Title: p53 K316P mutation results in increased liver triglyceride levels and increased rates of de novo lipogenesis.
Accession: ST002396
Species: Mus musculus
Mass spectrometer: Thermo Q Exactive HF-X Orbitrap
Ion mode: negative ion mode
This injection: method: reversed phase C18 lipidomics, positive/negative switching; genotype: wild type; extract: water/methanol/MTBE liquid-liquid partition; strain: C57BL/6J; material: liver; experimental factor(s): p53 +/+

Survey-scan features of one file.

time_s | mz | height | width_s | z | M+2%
947 | 803.5661 | 3.5e5 | 63 | - | -
947 | 878.5944 | 1.7e5 | 28 | - | -
947 | 864.5222 | 1.4e5 | 7 | - | -
947 | 498.0426 | 1.2e5 | 21 | - | -
947 | 680.9854 | 1.1e5 | 10 | - | -
947 | 683.0449 | 1.1e5 | 15 | - | -
947 | 496.0997 | 8.7e4 | 12 | - | -
949 | 889.6029 | 3.0e5 | 43 | - | -
949 | 373.0103 | 1.4e5 | 23 | - | -
949 | 468.9922 | 1.3e5 | 85 | - | -
949 | 348.9909 | 1.2e5 | 10 | - | -
949 | 382.9953 | 1.2e5 | 29 | - | -
949 | 376.9858 | 1.1e5 | 15 | - | -
949 | 708.6527 | 1.0e5 | 40 | - | -
949 | 739.5128 | 1.0e5 | 26 | - | -
949 | 336.9907 | 1.0e5 | 14 | - | -
949 | 247.0002 | 9.8e4 | 21 | - | -
949 | 296.9968 | 8.9e4 | 8 | - | -
949 | 280.9845 | 7.8e4 | 10 | - | -
950 | 302.2069 | 2.4e5 | 42 | - | -
950 | 292.9841 | 1.4e5 | 116 | - | -
950 | 903.1152 | 1.3e5 | 17 | - | -
950 | 379.0002 | 1.3e5 | 11 | - | -
950 | 723.4991 | 1.2e5 | 11 | - | -
950 | 680.6213 | 1.2e5 | 17 | - | -
950 | 832.6062 | 1.1e5 | 28 | - | -
950 | 699.4986 | 1.0e5 | 13 | - | -
950 | 487.0014 | 8.5e4 | 10 | - | -
951 | 1622.2908 | 8.2e5 | 11 | 1 | 65
951 | 703.7349 | 3.4e5 | 42 | 1 | -
951 | 1421.9506 | 1.6e5 | 32 | - | -
951 | 260.9964 | 8.7e4 | 13 | - | -
953 | 767.5446 | 5.7e5 | 155 | - | -
953 | 834.5300 | 4.8e5 | 144 | - | -
953 | 826.5618 | 4.0e5 | 116 | - | -
953 | 811.5338 | 3.5e5 | 131 | 1 | -
953 | 350.1260 | 2.0e5 | 90 | - | -
953 | 218.7333 | 1.9e5 | 20 | - | -
953 | 465.3050 | 1.7e5 | 50 | - | -
953 | 216.9890 | 1.2e5 | 17 | - | -
953 | 411.0067 | 9.6e4 | 14 | - | -
953 | 416.9971 | 8.9e4 | 14 | - | -
954 | 889.1009 | 4.0e5 | 43 | 1 | -
954 | 828.5757 | 2.0e5 | 39 | - | -
954 | 452.0371 | 1.7e5 | 94 | - | -
954 | 1480.0198 | 1.4e5 | 10 | - | -
954 | 805.5803 | 1.4e5 | 15 | - | -
954 | 537.0174 | 1.4e5 | 23 | - | -
954 | 320.9973 | 1.3e5 | 17 | - | -
954 | 360.9903 | 1.1e5 | 21 | - | -
954 | 204.9890 | 1.0e5 | 6 | - | -
954 | 268.9856 | 7.6e4 | 15 | - | -
956 | 669.4586 | 1.8e5 | 72 | - | -
956 | 1778.2008 | 1.6e5 | 76 | 1 | -
956 | 569.0240 | 1.6e5 | 67 | - | -
956 | 913.9720 | 1.6e5 | 38 | - | -
956 | 372.9913 | 1.0e5 | 16 | - | -
956 | 218.9881 | 9.7e4 | 10 | - | -
956 | 418.9950 | 9.6e4 | 7 | - | -
956 | 740.5225 | 9.6e4 | 8 | - | -
957 | 732.7692 | 2.0e5 | 62 | - | -
957 | 1217.8320 | 1.4e5 | 11 | - | -
957 | 347.0125 | 1.2e5 | 10 | - | -
957 | 430.9948 | 1.1e5 | 14 | - | -
957 | 799.6697 | 9.5e4 | 11 | - | -
959 | 1190.0632 | 6.7e5 | 7 | 1 | 50
959 | 765.5270 | 1.1e5 | 18 | - | -
959 | 601.0315 | 9.2e4 | 14 | - | -
960 | 863.5570 | 2.9e5 | 14 | - | -
960 | 863.6123 | 2.2e5 | 13 | - | -
960 | 1228.8304 | 1.2e5 | 25 | - | -
960 | 326.9883 | 9.6e4 | 8 | - | -
961 | 340.2036 | 2.4e5 | 157 | - | -
961 | 744.5539 | 1.6e5 | 55 | - | -
961 | 500.9980 | 1.0e5 | 25 | - | -
961 | 322.9934 | 9.9e4 | 21 | - | -
961 | 298.9932 | 9.4e4 | 13 | - | -
961 | 281.0026 | 9.4e4 | 16 | - | -
963 | 717.7506 | 3.3e5 | 69 | 1 | -
963 | 250.9947 | 8.3e4 | 9 | - | -
964 | 843.0650 | 1.6e5 | 48 | - | -
964 | 332.9979 | 1.4e5 | 39 | - | -
964 | 515.0335 | 1.4e5 | 52 | - | -
964 | 469.0105 | 1.3e5 | 25 | - | -
964 | 415.0011 | 1.3e5 | 49 | - | -
964 | 1698.2264 | 1.2e5 | 10 | - | -
964 | 491.0328 | 8.6e4 | 8 | - | -
966 | 325.1847 | 1.3e6 | 191 | - | -
966 | 977.6511 | 1.6e5 | 46 | - | -
966 | 871.9251 | 1.4e5 | 21 | - | -
966 | 248.9961 | 1.1e5 | 21 | - | -
966 | 318.9823 | 9.5e4 | 21 | - | -
967 | 743.5444 | 2.4e5 | 47 | - | -
967 | 885.9404 | 1.9e5 | 52 | - | -
967 | 794.5713 | 1.7e5 | 59 | - | -
967 | 964.6380 | 1.2e5 | 11 | - | -
967 | 247.0000 | 1.2e5 | 17 | - | -
967 | 669.0554 | 1.2e5 | 9 | - | -
967 | 331.0215 | 1.1e5 | 20 | - | -
967 | 364.9847 | 7.9e4 | 9 | - | -
